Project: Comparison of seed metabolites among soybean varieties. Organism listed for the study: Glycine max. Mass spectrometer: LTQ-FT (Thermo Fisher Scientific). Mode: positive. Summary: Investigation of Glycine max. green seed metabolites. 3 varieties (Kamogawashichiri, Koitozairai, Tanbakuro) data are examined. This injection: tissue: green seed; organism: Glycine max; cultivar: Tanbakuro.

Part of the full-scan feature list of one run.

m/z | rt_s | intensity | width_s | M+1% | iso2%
1118.724 | 407 | 3.2e3 | 16 | 59 | -
475.178 | 407 | 2.4e3 | 9 | - | -
810.917 | 410 | 4.9e3 | 16 | 63 | -
235.181 | 417 | 5.0e3 | 11 | - | -
508.363 | 417 | 3.7e3 | 9 | - | -
1139.699 | 417 | 1.8e3 | 18 | - | -
664.193 | 419 | 4.8e3 | 8 | - | -
643.237 | 419 | 3.4e3 | 6 | - | -
460.188 | 419 | 2.5e3 | 11 | - | -
381.090 | 425 | 1.3e3 | 27 | - | -
304.160 | 425 | 8.8e2 | 11 | - | -
702.267 | 427 | 3.7e3 | 15 | 31 | -
304.154 | 427 | 3.4e3 | 15 | - | -
573.108 | 427 | 3.2e3 | 27 | - | -
360.144 | 427 | 1.4e3 | 11 | - | -
552.156 | 427 | 1.2e3 | 23 | - | -
906.429 | 430 | 2.3e3 | 23 | 71 | -
304.144 | 430 | 2.3e3 | 22 | - | -
304.157 | 430 | 2.1e3 | 15 | - | -
381.085 | 430 | 1.8e3 | 43 | - | -
360.160 | 430 | 1.8e3 | 27 | - | -
552.178 | 432 | 4.9e3 | 22 | - | -
210.061 | 432 | 2.6e3 | 9 | - | -
402.088 | 432 | 2.4e3 | 13 | - | -
423.017 | 434 | 3.8e3 | 16 | - | -
360.141 | 434 | 2.0e3 | 48 | - | -
381.070 | 434 | 1.4e3 | 40 | - | -
305.153 | 434 | 9.0e2 | 11 | - | -
150.059 | 436 | 3.4e3 | 7 | - | -
230.987 | 436 | 9.0e2 | 30 | - | -
235.173 | 436 | 8.7e2 | 120 | - | -
1102.580 | 436 | 8.3e2 | 65 | - | -
150.058 | 439 | 4.6e3 | 14 | - | -
398.257 | 439 | 2.9e3 | 12 | - | -
1494.613 | 439 | 1.7e3 | 25 | - | -
380.021 | 439 | 1.0e3 | 22 | - | -
230.993 | 439 | 1.0e3 | 16 | - | -
342.078 | 439 | 9.9e2 | 9 | - | -
1250.751 | 441 | 3.8e3 | 12 | 91 | -
342.090 | 441 | 1.3e3 | 14 | - | -
